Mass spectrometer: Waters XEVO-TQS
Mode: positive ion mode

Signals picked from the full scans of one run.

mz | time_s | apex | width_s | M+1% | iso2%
577.658 | 494 | 1.6e7 | 146 | - | -
489.651 | 494 | 1.4e7 | 146 | - | -
445.744 | 494 | 1.4e7 | 60 | - | -
401.964 | 494 | 1.4e7 | 63 | - | -
402.220 | 494 | 1.2e7 | 73 | - | -
489.587 | 494 | 1.2e7 | 57 | - | -
446.192 | 494 | 1.2e7 | 63 | - | -
339.239 | 494 | 1.1e7 | 47 | - | -
710.341 | 494 | 1.1e7 | 54 | - | -
149.848 | 497 | 2.4e7 | 130 | - | -
149.912 | 497 | 2.4e7 | 92 | - | -
150.040 | 497 | 2.3e7 | 89 | - | -
150.232 | 497 | 2.1e7 | 117 | - | -
445.936 | 497 | 1.4e7 | 152 | - | -
446.256 | 497 | 1.3e7 | 57 | - | -
533.559 | 497 | 1.2e7 | 98 | - | -
490.355 | 497 | 1.2e7 | 60 | - | -
445.616 | 497 | 1.2e7 | 54 | - | -
750.792 | 497 | 1.1e7 | 60 | - | -
665.921 | 500 | 1.5e7 | 139 | - | -
402.028 | 500 | 1.3e7 | 66 | - | -
665.665 | 500 | 1.3e7 | 95 | - | -
445.872 | 500 | 1.2e7 | 63 | - | -
665.601 | 500 | 1.2e7 | 60 | - | -
339.303 | 500 | 1.1e7 | 54 | - | -
753.928 | 500 | 1.1e7 | 54 | - | -
446.320 | 500 | 1.1e7 | 47 | - | -
797.772 | 500 | 1.0e7 | 51 | - | -
358.249 | 500 | 9.8e6 | 32 | - | -
117.781 | 503 | 1.7e7 | 54 | - | -
533.751 | 503 | 1.7e7 | 142 | - | -
665.985 | 503 | 1.4e7 | 142 | - | -
118.229 | 503 | 1.4e7 | 57 | - | -
251.168 | 503 | 1.2e7 | 57 | - | -
666.369 | 503 | 1.1e7 | 54 | - | -
753.992 | 503 | 1.1e7 | 51 | - | -
161.881 | 503 | 1.0e7 | 41 | - | -
798.028 | 503 | 9.6e6 | 47 | - | -
161.625 | 503 | 9.4e6 | 51 | - | -
150.168 | 506 | 2.1e7 | 117 | - | -
622.078 | 506 | 1.9e7 | 221 | - | -
490.227 | 506 | 1.7e7 | 149 | - | -
578.298 | 506 | 1.6e7 | 130 | - | -
489.715 | 506 | 1.6e7 | 152 | - | -
489.971 | 506 | 1.6e7 | 206 | - | -
666.113 | 506 | 1.4e7 | 165 | - | -
117.653 | 506 | 1.2e7 | 44 | - | -
754.184 | 506 | 1.1e7 | 44 | - | -
150.360 | 506 | 1.0e7 | 38 | - | -
754.376 | 506 | 8.1e6 | 32 | - | -
149.656 | 509 | 1.9e7 | 114 | - | -
577.978 | 509 | 1.9e7 | 247 | - | -
533.815 | 509 | 1.8e7 | 209 | - | -
117.845 | 509 | 1.8e7 | 51 | - | -
117.909 | 509 | 1.8e7 | 63 | - | -
621.758 | 509 | 1.7e7 | 180 | - | -
490.099 | 509 | 1.7e7 | 152 | - | -
490.163 | 509 | 1.7e7 | 152 | - | -
665.729 | 509 | 1.6e7 | 95 | - | -
622.334 | 509 | 1.5e7 | 104 | - | -
666.241 | 509 | 1.4e7 | 60 | - | -
149.592 | 509 | 1.3e7 | 82 | - | -
118.293 | 509 | 1.3e7 | 47 | - | -
303.524 | 509 | 1.2e7 | 66 | - | -
753.800 | 509 | 1.1e7 | 57 | - | -
362.601 | 509 | 8.6e6 | 19 | - | -
577.786 | 513 | 1.7e7 | 212 | - | -
753.864 | 513 | 1.0e7 | 54 | - | -
269.410 | 513 | 1.0e7 | 41 | - | -
750.600 | 513 | 1.0e7 | 60 | - | -
666.433 | 513 | 8.7e6 | 19 | - | -
534.135 | 516 | 1.9e7 | 225 | - | -
578.234 | 516 | 1.6e7 | 228 | - | -
577.594 | 516 | 1.4e7 | 101 | - | -
709.765 | 516 | 1.4e7 | 101 | - | -
343.719 | 516 | 1.2e7 | 54 | - | -
754.312 | 516 | 9.0e6 | 22 | - | -
534.199 | 519 | 1.8e7 | 228 | - | -
118.165 | 519 | 1.8e7 | 57 | - | -
117.973 | 519 | 1.7e7 | 63 | - | -
118.101 | 519 | 1.7e7 | 54 | - | -
666.177 | 519 | 1.4e7 | 133 | - | -
578.362 | 519 | 1.4e7 | 133 | - | -
445.808 | 519 | 1.4e7 | 133 | - | -
117.717 | 519 | 1.3e7 | 47 | - | -
709.637 | 519 | 1.1e7 | 60 | - | -
578.490 | 519 | 1.1e7 | 47 | - | -
797.836 | 519 | 1.0e7 | 47 | - | -
533.879 | 522 | 2.1e7 | 133 | - | -
534.007 | 522 | 1.9e7 | 237 | - | -
534.263 | 522 | 1.8e7 | 152 | - | -
709.957 | 522 | 1.3e7 | 63 | - | -
666.305 | 522 | 1.2e7 | 98 | - | -
798.220 | 522 | 9.9e6 | 44 | - | -
118.037 | 525 | 1.8e7 | 152 | - | -
534.071 | 525 | 1.8e7 | 237 | - | -
577.914 | 525 | 1.8e7 | 225 | - | -
622.206 | 525 | 1.7e7 | 152 | - | -
665.793 | 525 | 1.5e7 | 139 | - | -
533.623 | 525 | 1.3e7 | 149 | - | -
665.537 | 525 | 9.9e6 | 47 | - | -
622.142 | 528 | 1.7e7 | 149 | - | -
533.687 | 528 | 1.6e7 | 171 | - | -
534.327 | 528 | 1.5e7 | 149 | - | -
666.049 | 528 | 1.5e7 | 193 | - | -
710.405 | 528 | 9.7e6 | 35 | - | -
797.708 | 528 | 9.5e6 | 41 | - | -
754.248 | 528 | 9.2e6 | 28 | - | -
490.035 | 532 | 1.7e7 | 209 | - | -
489.843 | 532 | 1.6e7 | 171 | - | -
710.149 | 532 | 1.3e7 | 149 | - | -
750.536 | 532 | 1.0e7 | 47 | - | -
709.573 | 532 | 1.0e7 | 35 | - | -
161.689 | 532 | 9.9e6 | 47 | - | -
534.455 | 532 | 9.3e6 | 44 | - | -
578.170 | 535 | 1.8e7 | 209 | - | -
621.566 | 535 | 1.3e7 | 98 | - | -
754.056 | 535 | 1.2e7 | 79 | - | -
753.736 | 535 | 1.1e7 | 54 | - | -
797.964 | 535 | 1.0e7 | 47 | - | -
178.842 | 535 | 9.9e6 | 22 | - | -
358.505 | 535 | 8.3e6 | 19 | - | -
622.014 | 538 | 1.8e7 | 146 | - | -
577.722 | 538 | 1.7e7 | 177 | - | -
446.128 | 538 | 1.2e7 | 123 | - | -
578.106 | 541 | 1.9e7 | 234 | - | -
621.950 | 541 | 1.8e7 | 183 | - | -
622.270 | 541 | 1.6e7 | 155 | - | -
267.553 | 541 | 1.5e7 | 73 | - | -
179.034 | 541 | 1.1e7 | 25 | - | -
178.970 | 541 | 1.1e7 | 16 | - | -
343.591 | 541 | 9.3e6 | 51 | - | -
269.602 | 544 | 1.3e7 | 70 | - | -
305.508 | 547 | 1.4e7 | 63 | - | -
267.425 | 551 | 1.3e7 | 63 | - | -
267.873 | 554 | 1.9e7 | 101 | - | -
267.617 | 554 | 1.6e7 | 76 | - | -
267.489 | 554 | 1.4e7 | 70 | - | -
687.043 | 557 | 3.1e7 | 28 | - | -
687.171 | 557 | 2.4e7 | 180 | - | -
687.235 | 557 | 2.4e7 | 35 | - | -
267.745 | 557 | 2.1e7 | 82 | - | -
687.299 | 557 | 2.0e7 | 98 | - | -
687.811 | 557 | 1.8e7 | 13 | - | -
687.747 | 557 | 1.5e7 | 13 | - | -
688.003 | 557 | 1.4e7 | 13 | - | -
687.107 | 560 | 2.6e7 | 180 | - | -
683.139 | 560 | 2.3e7 | 73 | - | -
687.875 | 560 | 1.7e7 | 13 | - | -
798.220 | 560 | 1.4e7 | 22 | - | -
761.609 | 563 | 3.4e7 | 19 | - | -
761.929 | 563 | 3.4e7 | 19 | - | -
761.993 | 563 | 3.4e7 | 19 | - | -
761.545 | 563 | 3.4e7 | 22 | - | -
761.737 | 563 | 3.3e7 | 22 | - | -
762.057 | 563 | 2.8e7 | 22 | - | -
762.121 | 563 | 2.6e7 | 19 | - | -
762.249 | 563 | 2.4e7 | 13 | - | -
798.732 | 563 | 2.4e7 | 19 | - | -
798.668 | 563 | 2.3e7 | 22 | - | -
762.185 | 563 | 2.3e7 | 25 | - | -
798.796 | 563 | 2.3e7 | 16 | - | -
798.540 | 563 | 2.3e7 | 16 | - | -
798.860 | 563 | 2.2e7 | 19 | - | -
798.412 | 563 | 2.2e7 | 22 | - | -
798.476 | 563 | 2.2e7 | 19 | - | -
798.988 | 563 | 2.1e7 | 19 | - | -
798.348 | 563 | 2.1e7 | 22 | - | -
798.924 | 563 | 2.1e7 | 16 | - | -
799.372 | 563 | 2.1e7 | 13 | - | -
799.052 | 563 | 2.1e7 | 13 | - | -
799.436 | 563 | 2.0e7 | 16 | - | -
799.628 | 563 | 2.0e7 | 13 | - | -
799.756 | 563 | 1.9e7 | 13 | - | -
516.469 | 563 | 1.9e7 | 51 | - | -
799.244 | 563 | 1.9e7 | 16 | - | -
799.820 | 563 | 1.9e7 | 13 | - | -
799.500 | 563 | 1.8e7 | 13 | - | -
799.180 | 563 | 1.8e7 | 13 | - | -
799.116 | 563 | 1.7e7 | 16 | - | -
799.948 | 563 | 1.7e7 | 13 | - | -
799.692 | 563 | 1.7e7 | 16 | - | -
798.284 | 563 | 1.6e7 | 38 | - | -
798.604 | 566 | 2.2e7 | 28 | - | -
799.308 | 566 | 2.0e7 | 19 | - | -
835.343 | 570 | 3.3e7 | 19 | - | -
835.535 | 570 | 3.1e7 | 19 | - | -
835.599 | 570 | 2.9e7 | 19 | - | -
835.983 | 570 | 2.8e7 | 16 | - | -
835.663 | 570 | 2.7e7 | 19 | - | -
835.471 | 570 | 2.7e7 | 19 | - | -
835.727 | 570 | 2.7e7 | 19 | - | -
835.855 | 570 | 2.4e7 | 22 | - | -
835.919 | 570 | 2.3e7 | 16 | - | -
542.519 | 570 | 1.4e7 | 35 | - | -
835.407 | 573 | 3.1e7 | 19 | - | -
835.791 | 573 | 2.6e7 | 19 | - | -
836.047 | 573 | 2.4e7 | 16 | - | -
836.111 | 573 | 2.2e7 | 16 | - | -
836.175 | 573 | 1.8e7 | 13 | - | -
570.618 | 579 | 2.6e7 | 38 | - | -
569.786 | 579 | 2.3e7 | 60 | - | -
571.194 | 579 | 1.9e7 | 38 | - | -
571.386 | 579 | 1.7e7 | 28 | - | -
571.258 | 579 | 1.6e7 | 38 | - | -
569.722 | 579 | 1.6e7 | 19 | - | -
569.850 | 582 | 2.5e7 | 70 | - | -
570.682 | 582 | 2.0e7 | 35 | - | -
570.746 | 582 | 2.0e7 | 28 | - | -
571.002 | 582 | 1.8e7 | 38 | - | -
571.322 | 582 | 1.8e7 | 35 | - | -
571.066 | 582 | 1.8e7 | 28 | - | -
570.938 | 582 | 1.8e7 | 28 | - | -
570.874 | 582 | 1.8e7 | 25 | - | -
571.130 | 582 | 1.7e7 | 32 | - | -
570.810 | 582 | 1.6e7 | 28 | - | -
571.514 | 585 | 1.4e7 | 22 | - | -
571.450 | 585 | 1.4e7 | 25 | - | -
541.815 | 608 | 1.5e7 | 44 | - | -
303.524 | 611 | 1.7e7 | 22 | - | -
796.108 | 617 | 1.7e7 | 19 | - | -
388.523 | 623 | 1.4e7 | 22 | - | -
687.235 | 626 | 1.6e7 | 47 | - | -
570.618 | 633 | 1.6e7 | 28 | - | -
326.054 | 636 | 1.4e7 | 22 | - | -
541.751 | 639 | 1.4e7 | 38 | - | -
537.207 | 642 | 1.7e7 | 146 | - | -
536.503 | 645 | 2.6e7 | 193 | - | -
537.015 | 645 | 2.6e7 | 168 | - | -
536.823 | 645 | 2.6e7 | 187 | - | -
536.759 | 645 | 2.4e7 | 199 | - | -
536.375 | 645 | 2.4e7 | 199 | - | -
536.951 | 645 | 2.3e7 | 187 | - | -
537.079 | 645 | 2.2e7 | 180 | - | -
536.631 | 645 | 2.2e7 | 237 | - | -
537.143 | 645 | 2.0e7 | 180 | - | -
537.783 | 645 | 1.9e7 | 130 | - | -
537.719 | 645 | 1.9e7 | 76 | - | -
613.053 | 645 | 1.7e7 | 139 | - | -
537.847 | 645 | 1.6e7 | 123 | - | -
537.527 | 649 | 1.6e7 | 111 | - | -
537.591 | 655 | 1.7e7 | 120 | - | -
612.285 | 658 | 2.6e7 | 234 | - | -
612.413 | 658 | 2.1e7 | 225 | - | -
612.797 | 658 | 2.0e7 | 177 | - | -
612.541 | 658 | 2.0e7 | 234 | - | -
612.989 | 658 | 1.8e7 | 149 | - | -
402.220 | 658 | 1.5e7 | 51 | - | -
683.139 | 661 | 1.6e7 | 66 | - | -
535.287 | 664 | 2.2e7 | 184 | - | -
537.399 | 664 | 1.8e7 | 101 | - | -
542.519 | 664 | 1.7e7 | 32 | - | -
536.247 | 668 | 2.8e7 | 184 | - | -
536.311 | 668 | 2.7e7 | 165 | - | -
536.887 | 668 | 2.6e7 | 180 | - | -
536.567 | 668 | 2.3e7 | 196 | - | -
612.733 | 668 | 2.0e7 | 174 | - | -
537.335 | 668 | 1.8e7 | 120 | - | -
537.655 | 668 | 1.6e7 | 104 | - | -
536.695 | 671 | 2.3e7 | 187 | - | -
612.861 | 671 | 2.0e7 | 199 | - | -
612.669 | 674 | 2.0e7 | 218 | - | -
536.439 | 677 | 2.1e7 | 184 | - | -
538.039 | 677 | 1.8e7 | 92 | - | -
537.975 | 677 | 1.7e7 | 139 | - | -
326.310 | 677 | 1.7e7 | 38 | - | -
537.463 | 677 | 1.7e7 | 98 | - | -
612.349 | 680 | 2.4e7 | 231 | - | -
612.925 | 680 | 1.9e7 | 187 | - | -
537.271 | 680 | 1.8e7 | 114 | - | -
613.117 | 680 | 1.7e7 | 92 | - | -
571.194 | 680 | 1.4e7 | 54 | - | -
535.351 | 683 | 3.1e7 | 209 | - | -
612.477 | 687 | 2.0e7 | 212 | - | -
612.605 | 687 | 1.9e7 | 209 | - | -
487.795 | 687 | 1.5e7 | 38 | - | -
326.374 | 690 | 1.4e7 | 19 | - | -
325.990 | 690 | 1.4e7 | 63 | - | -
268.065 | 696 | 1.5e7 | 155 | - | -
516.597 | 696 | 1.4e7 | 22 | - | -
268.257 | 702 | 1.4e7 | 44 | - | -
401.900 | 706 | 1.5e7 | 66 | - | -
541.751 | 721 | 1.3e7 | 16 | - | -
570.682 | 728 | 1.3e7 | 19 | - | -
537.719 | 731 | 1.5e7 | 47 | - | -
267.937 | 734 | 1.2e7 | 13 | - | -
326.438 | 737 | 1.4e7 | 41 | - | -
537.911 | 747 | 1.1e7 | 16 | - | -
834.191 | 763 | 1.3e7 | 28 | - | -
487.859 | 766 | 1.3e7 | 41 | - | -
362.665 | 772 | 1.2e7 | 44 | - | -
569.786 | 775 | 1.2e7 | 25 | - | -
268.129 | 782 | 1.3e7 | 117 | - | -
834.255 | 794 | 1.4e7 | 41 | - | -
305.572 | 801 | 1.3e7 | 22 | - | -
487.795 | 804 | 1.4e7 | 133 | - | -
268.321 | 804 | 1.3e7 | 38 | - | -
488.307 | 804 | 1.2e7 | 25 | - | -
487.923 | 807 | 1.2e7 | 28 | - | -
139.415 | 816 | 1.2e7 | 28 | - | -
326.438 | 820 | 1.7e7 | 76 | - | -
687.107 | 820 | 1.6e7 | 47 | - | -
760.969 | 820 | 1.2e7 | 13 | - | -
402.412 | 823 | 1.4e7 | 54 | - | -
834.191 | 829 | 1.5e7 | 38 | - | -
541.751 | 829 | 1.5e7 | 98 | - | -
325.862 | 835 | 1.3e7 | 16 | - | -
267.873 | 838 | 1.2e7 | 25 | - | -
488.371 | 842 | 1.2e7 | 19 | - | -
488.179 | 845 | 1.2e7 | 22 | - | -
268.385 | 845 | 1.2e7 | 32 | - | -
181.211 | 848 | 1.4e7 | 70 | - | -
268.321 | 848 | 1.4e7 | 32 | - | -
761.033 | 864 | 1.1e7 | 25 | - | -
488.051 | 867 | 1.4e7 | 25 | - | -
240.479 | 870 | 1.4e7 | 41 | - | -
488.115 | 876 | 1.3e7 | 35 | - | -
834.319 | 876 | 1.2e7 | 25 | - | -
